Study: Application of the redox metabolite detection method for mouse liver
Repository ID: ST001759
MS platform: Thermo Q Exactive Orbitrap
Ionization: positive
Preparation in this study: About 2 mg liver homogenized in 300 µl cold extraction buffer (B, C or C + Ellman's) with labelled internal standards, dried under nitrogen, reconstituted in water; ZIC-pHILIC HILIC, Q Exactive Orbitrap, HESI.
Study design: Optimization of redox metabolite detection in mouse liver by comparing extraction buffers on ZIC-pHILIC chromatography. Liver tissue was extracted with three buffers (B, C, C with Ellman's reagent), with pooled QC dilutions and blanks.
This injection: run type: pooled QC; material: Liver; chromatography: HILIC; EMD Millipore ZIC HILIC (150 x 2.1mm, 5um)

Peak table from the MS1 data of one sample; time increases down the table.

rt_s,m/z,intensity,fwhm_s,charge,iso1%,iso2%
133,788.669,1.7e5,30,-,-,-
133,129.070,1.5e5,16,-,-,-
133,141.010,1.5e5,15,-,-,-
135,372.310,2.0e5,12,-,-,-
135,514.283,1.7e5,15,-,-,-
135,239.119,1.5e5,9,-,-,-
136,244.190,1.9e5,7,-,-,-
136,382.295,1.6e5,12,-,-,-
136,211.180,1.6e5,67,-,-,-
136,138.994,1.3e5,18,-,-,-
136,73.065,9.1e4,25,-,-,-
138,227.078,2.2e5,7,-,-,-
138,388.254,2.1e5,7,-,-,-
138,462.267,1.9e5,9,-,-,-
138,167.007,1.4e5,12,-,-,-
138,774.596,1.3e5,13,-,-,-
138,838.626,1.2e5,13,-,-,-
139,307.201,2.1e5,9,-,-,-
139,534.296,2.1e5,12,-,-,-
139,828.550,2.0e5,31,1,58,-
139,361.365,1.9e5,22,-,-,-
139,282.278,1.6e5,12,-,-,-
139,236.084,1.6e5,9,-,-,-
139,180.102,1.6e5,10,-,-,-
139,191.043,1.5e5,15,-,-,-
139,139.123,1.2e5,18,-,-,-
139,717.524,1.2e5,15,-,-,-
139,610.183,1.1e5,25,-,-,-
139,146.117,1.0e5,6,-,-,-
141,344.227,2.2e5,7,-,-,-
141,245.185,1.3e5,9,-,-,-
141,230.066,1.3e5,9,-,-,-
141,488.358,1.2e5,13,-,-,-
141,416.373,1.1e5,76,-,-,-
141,145.170,1.1e5,36,-,-,-
141,164.074,1.1e5,6,-,-,-
142,209.064,1.4e5,9,-,-,-
142,316.248,1.0e5,6,-,-,-
142,116.107,8.5e4,31,-,-,-
142,184.181,8.4e4,10,-,-,-
142,242.083,6.8e4,15,-,-,-
144,413.147,2.0e5,9,-,-,-
144,136.105,1.4e5,27,-,-,-
144,113.107,1.3e5,25,-,-,-
145,300.201,2.5e5,6,-,-,-
145,283.174,1.5e5,6,-,-,-
145,347.221,1.1e5,12,-,-,-
145,174.112,9.4e4,24,-,-,-
145,815.693,9.4e4,10,-,-,-
145,309.227,7.7e4,19,-,-,-
145,305.268,6.0e4,9,-,-,-
147,181.079,2.5e5,10,-,-,-
147,225.049,2.3e5,19,-,-,-
147,172.133,1.2e5,12,-,-,-
147,208.097,9.5e4,6,-,-,-
147,400.152,9.0e4,7,-,-,-
147,172.097,8.3e4,12,-,-,-
147,759.629,7.8e4,21,-,-,-
148,265.110,1.4e5,7,-,-,-
148,287.232,1.3e5,6,-,-,-
148,798.538,9.8e4,33,-,-,-
148,242.085,9.7e4,13,-,-,-
148,242.065,9.1e4,6,-,-,-
148,904.589,6.1e4,13,-,-,-
150,240.073,1.2e5,21,-,-,-
150,418.144,9.5e4,9,-,-,-
150,207.038,9.4e4,15,-,-,-
150,820.523,8.3e4,15,-,-,-
150,512.415,6.6e4,119,-,-,-
150,820.738,6.3e4,160,-,-,-
151,796.524,2.2e5,18,1,38,-
151,240.115,1.2e5,22,-,-,-
151,403.305,1.1e5,19,-,-,-
151,421.321,4.5e4,24,-,-,-
153,177.046,2.4e5,19,-,-,-
153,119.085,1.5e5,212,-,-,-
153,228.096,1.0e5,10,-,-,-
153,235.169,9.0e4,209,-,-,-
153,518.432,6.6e4,78,-,-,-
153,155.107,5.1e4,21,-,-,-
154,254.058,2.4e5,19,-,-,-
154,295.120,1.3e5,13,-,-,-
154,128.107,1.2e5,19,-,-,-
154,272.104,1.1e5,22,-,-,-
154,386.136,9.3e4,15,-,-,-
154,179.043,8.6e4,16,-,-,-
156,244.091,1.3e5,19,-,-,-
156,219.095,1.3e5,15,-,-,-
156,212.149,1.1e5,13,-,-,-
156,482.405,1.0e5,27,-,-,-
156,504.209,9.7e4,12,-,-,-
156,254.075,9.2e4,19,-,-,-
156,844.523,9.0e4,18,-,-,-
156,388.393,5.6e4,157,-,-,-
156,133.086,4.9e4,12,-,-,-
156,291.252,4.7e4,10,-,-,-
156,369.351,4.6e4,12,-,-,-
157,163.086,1.2e5,13,-,-,-
157,874.784,1.0e5,143,-,-,-
157,75.093,6.6e4,60,-,-,-
